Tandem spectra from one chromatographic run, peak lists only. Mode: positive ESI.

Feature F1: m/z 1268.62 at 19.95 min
748.57 (18)
864.06 (30)
905.37 (9)
945.45 (8)
1011.45 (8)
1024.15 (19)
1031.88 (11)
1087.92 (30)
1101.93 (46)
1106.67 (14)
1140.32 (10)
1182.39 (24)
1183.87 (11)
1185.88 (20)
1193.53 (22)
1199.68 (8)
1204.33 (8)
1208.10 (99)
1208.97 (37)
1212.61 (19)
1221.45 (33)
1230.40 (32)
1231.91 (10)
1233.79 (47)
1235.56 (28)
1244.61 (29)
1245.61 (17)
1246.32 (26)
1248.00 (96)
1250.17 (74)
1252.17 (64)
1253.41 (100)
1258.42 (47)
1259.06 (22)
1262.04 (38)
1265.31 (72)

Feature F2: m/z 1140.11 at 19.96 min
443.82 (10)
679.03 (15)
795.69 (10)
881.58 (11)
940.18 (18)
977.68 (21)
978.84 (13)
987.76 (44)
988.75 (12)
1009.86 (19)
1023.49 (10)
1024.43 (13)
1067.59 (14)
1070.14 (13)
1071.65 (55)
1081.45 (15)
1084.34 (10)
1086.33 (11)
1093.71 (73)
1095.56 (12)
1098.21 (10)
1104.18 (30)
1105.76 (29)
1106.91 (19)
1107.61 (39)
1111.52 (31)
1113.77 (38)
1118.31 (25)
1119.83 (100)
1121.04 (60)
1123.10 (68)
1125.82 (94)
1126.48 (21)
1128.27 (25)
1129.27 (12)
1132.35 (15)

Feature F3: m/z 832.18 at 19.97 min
286.13 (8)
287.29 (2)
304.17 (2)
502.07 (1)
595.54 (1)
638.35 (2)
681.66 (1)
682.70 (2)
696.51 (1)
698.62 (2)
716.23 (1)
728.27 (2)
736.63 (1)
742.07 (2)
751.44 (1)
752.87 (1)
753.82 (9)
754.66 (20)
756.15 (1)
770.46 (2)
771.60 (28)
772.61 (100)
796.63 (2)
801.40 (1)
802.21 (1)
813.59 (19)
814.65 (9)
821.14 (2)
831.89 (3)

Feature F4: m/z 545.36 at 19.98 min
197.13 (32)
286.07 (26)
341.14 (25)
351.21 (38)
382.26 (26)
383.20 (32)
384.23 (20)
390.55 (22)
391.22 (23)
394.39 (24)
399.06 (29)
409.09 (18)
432.40 (20)
443.25 (31)
457.31 (55)
467.52 (20)
476.92 (49)
483.66 (25)
484.48 (24)
485.40 (20)
487.17 (25)
499.05 (100)
501.14 (22)
502.18 (61)
509.23 (42)
513.17 (82)
518.32 (20)
522.68 (30)
523.48 (26)
524.44 (63)
525.19 (25)
526.43 (84)
527.38 (34)
528.44 (48)
535.82 (85)
545.40 (80)

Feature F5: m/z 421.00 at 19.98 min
229.23 (20)
251.14 (26)
281.15 (15)
293.56 (13)
294.98 (18)
301.36 (16)
307.23 (56)
319.16 (20)
323.04 (14)
333.33 (61)
335.10 (23)
336.10 (21)
345.26 (15)
353.02 (39)
357.24 (16)
359.69 (29)
361.23 (76)
362.33 (26)
363.38 (56)
373.39 (14)
374.23 (14)
375.34 (22)
377.17 (27)
382.70 (16)
385.07 (15)
388.32 (37)
389.33 (49)
390.41 (49)
392.41 (19)
399.48 (17)
402.35 (73)
403.31 (100)
405.13 (45)
407.50 (14)
413.53 (17)
418.55 (23)

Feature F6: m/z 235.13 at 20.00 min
118.92 (2)
121.21 (1)
122.89 (3)
133.02 (4)
134.88 (4)
145.08 (1)
147.00 (2)
149.87 (1)
156.99 (1)
160.29 (1)
161.11 (7)
163.02 (5)
165.04 (4)
166.19 (1)
173.13 (3)
175.04 (7)
177.05 (15)
177.92 (1)
179.12 (53)
188.18 (6)
189.12 (10)
190.37 (2)
191.03 (4)
191.96 (3)
193.23 (11)
198.63 (4)
203.12 (100)
204.91 (1)
207.04 (14)
216.01 (2)
217.07 (34)
219.06 (11)
220.33 (5)
226.54 (3)
235.15 (2)

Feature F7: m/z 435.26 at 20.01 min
180.93 (3)
185.06 (4)
203.16 (6)
263.06 (6)
273.14 (3)
277.08 (7)
287.56 (3)
299.06 (3)
303.35 (7)
307.07 (7)
307.81 (4)
309.13 (3)
316.85 (3)
319.08 (9)
331.27 (5)
344.17 (4)
347.35 (4)
359.39 (4)
363.42 (4)
367.07 (15)
375.32 (12)
376.50 (7)
377.18 (10)
388.25 (3)
389.24 (15)
391.30 (100)
399.53 (10)
402.54 (6)
403.19 (11)
404.35 (4)
405.28 (10)
412.97 (3)
416.61 (3)
417.25 (12)
426.87 (15)
428.40 (3)

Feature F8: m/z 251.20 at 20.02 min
98.89 (2)
120.95 (2)
123.05 (10)
134.90 (6)
137.14 (3)
138.99 (2)
142.74 (2)
145.14 (2)
152.04 (2)
155.10 (3)
163.06 (7)
166.08 (3)
169.02 (7)
172.22 (3)
173.05 (6)
175.29 (4)
179.09 (5)
181.05 (8)
183.22 (3)
191.04 (24)
193.05 (74)
194.49 (3)
195.11 (14)
205.00 (6)
207.25 (11)
208.28 (4)
209.17 (10)
215.21 (7)
219.08 (46)
221.58 (2)
223.04 (14)
233.12 (100)
235.35 (4)
236.20 (3)
243.22 (4)
251.04 (11)

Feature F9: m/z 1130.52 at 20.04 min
487.59 (16)
810.66 (29)
860.11 (29)
869.71 (30)
871.38 (46)
903.95 (32)
929.78 (68)
1003.34 (35)
1012.22 (28)
1025.49 (23)
1026.22 (31)
1030.02 (21)
1043.07 (18)
1051.06 (21)
1055.02 (40)
1061.85 (46)
1070.70 (19)
1073.72 (84)
1078.89 (62)
1079.59 (16)
1083.40 (65)
1087.93 (31)
1099.81 (24)
1101.59 (68)
1106.46 (29)
1107.89 (61)
1108.62 (40)
1109.96 (19)
1111.64 (30)
1112.80 (40)
1113.83 (57)
1115.81 (100)
1118.31 (54)
1118.94 (18)
1120.70 (26)
1127.06 (43)

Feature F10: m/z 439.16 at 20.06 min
207.11 (25)
209.04 (31)
225.07 (20)
251.14 (20)
265.08 (19)
267.26 (53)
279.22 (16)
293.25 (21)
295.17 (23)
303.23 (18)
304.15 (17)
307.22 (18)
309.30 (29)
321.31 (31)
325.14 (37)
333.26 (24)
339.11 (23)
350.34 (18)
351.22 (67)
353.07 (17)
365.24 (55)
377.44 (18)
378.37 (35)
379.40 (94)
381.20 (100)
393.05 (30)
394.45 (30)
398.03 (23)
403.41 (45)
407.12 (42)
409.23 (20)
420.32 (17)
421.36 (70)
423.84 (34)
429.14 (38)
430.56 (26)

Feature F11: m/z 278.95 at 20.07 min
94.95 (7)
135.15 (8)
157.04 (5)
168.99 (5)
176.22 (4)
177.10 (8)
179.02 (6)
185.98 (5)
191.18 (9)
201.02 (7)
202.90 (10)
205.16 (9)
205.97 (9)
206.95 (5)
215.29 (5)
217.86 (14)
219.19 (21)
220.34 (9)
221.09 (100)
223.28 (12)
232.43 (13)
233.20 (10)
235.16 (34)
236.23 (70)
237.22 (11)
242.45 (7)
246.05 (8)
247.01 (25)
251.18 (17)
260.04 (7)
261.25 (82)
263.31 (7)
264.88 (6)
270.07 (15)
271.37 (18)
279.03 (8)

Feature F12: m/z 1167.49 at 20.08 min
872.34 (21)
898.88 (42)
912.13 (52)
943.69 (15)
953.69 (71)
954.97 (27)
980.02 (27)
1030.77 (11)
1050.03 (87)
1051.23 (24)
1081.67 (18)
1110.55 (24)
1112.30 (35)
1115.59 (51)
1124.35 (36)
1129.72 (62)
1133.31 (12)
1133.97 (18)
1136.42 (24)
1138.65 (40)
1139.68 (32)
1142.27 (73)
1144.38 (31)
1145.24 (16)
1146.24 (20)
1146.90 (36)
1148.53 (23)
1149.73 (100)
1150.59 (47)
1153.02 (74)
1153.73 (62)
1155.68 (14)
1156.75 (75)
1159.46 (50)
1160.15 (57)
1167.37 (22)

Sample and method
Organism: Actaea racemosa
MS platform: LTQ XL
Sample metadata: material: commercial supplement
Dataset: Analysis of botanicals and botanical supplements by LC-MS/MS-based molecular networking: approaches for annotating plant metabolites and authentication
Accession: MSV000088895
